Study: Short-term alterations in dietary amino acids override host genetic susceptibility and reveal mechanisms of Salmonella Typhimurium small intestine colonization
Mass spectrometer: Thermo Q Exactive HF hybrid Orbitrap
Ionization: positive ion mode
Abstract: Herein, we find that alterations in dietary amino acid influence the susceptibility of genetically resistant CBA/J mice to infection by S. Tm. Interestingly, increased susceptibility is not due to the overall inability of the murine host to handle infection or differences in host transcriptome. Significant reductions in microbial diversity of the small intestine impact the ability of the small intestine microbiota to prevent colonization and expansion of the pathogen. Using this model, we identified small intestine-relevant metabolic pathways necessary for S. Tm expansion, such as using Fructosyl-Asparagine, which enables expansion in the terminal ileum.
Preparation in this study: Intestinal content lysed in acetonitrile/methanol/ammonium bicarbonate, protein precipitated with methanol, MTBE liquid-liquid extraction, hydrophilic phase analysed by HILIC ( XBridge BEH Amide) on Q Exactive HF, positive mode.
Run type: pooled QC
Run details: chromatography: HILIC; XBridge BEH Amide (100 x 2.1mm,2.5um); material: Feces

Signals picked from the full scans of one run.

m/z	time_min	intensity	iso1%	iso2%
458.3476	1.29	3.6e5	-	-
460.2913	1.29	3.5e5	-	-
504.2804	1.29	3.5e5	-	-
596.3273	1.29	3.4e5	-	-
536.3070	1.29	3.2e5	-	-
253.1799	1.29	3.1e5	-	-
191.1795	1.29	3.1e5	-	-
534.2910	1.29	2.9e5	-	-
380.2280	1.30	2.3e6	20	-
387.1800	1.30	2.2e6	18	-
97.0650	1.30	2.1e6	-	-
466.2649	1.30	1.7e6	23	-
111.0804	1.30	1.6e6	-	-
332.2794	1.30	1.5e6	-	-
306.1911	1.30	1.5e6	-	-
95.0858	1.30	1.4e6	-	-
337.2349	1.30	1.4e6	-	-
454.2651	1.30	1.2e6	-	-
348.2016	1.30	1.2e6	18	-
198.1854	1.30	1.2e6	-	-
364.2328	1.30	1.1e6	-	-
360.3107	1.30	1.1e6	-	-
99.0443	1.30	1.1e6	-	-
450.2700	1.30	1.0e6	29	-
376.2330	1.30	9.9e5	-	-
422.2385	1.30	8.5e5	25	-
376.1964	1.30	8.4e5	-	-
261.2214	1.30	8.2e5	-	-
522.2912	1.30	7.4e5	21	-
137.0962	1.30	7.4e5	-	-
506.2962	1.30	6.8e5	-	-
359.2901	1.30	6.7e5	-	-
599.2865	1.30	6.5e5	-	-
123.1168	1.30	6.4e5	-	-
101.0598	1.30	6.4e5	-	-
155.1067	1.30	6.3e5	-	-
153.0911	1.30	6.3e5	-	-
410.2385	1.30	6.3e5	-	-
121.1012	1.30	6.2e5	-	-
141.0911	1.30	6.1e5	-	-
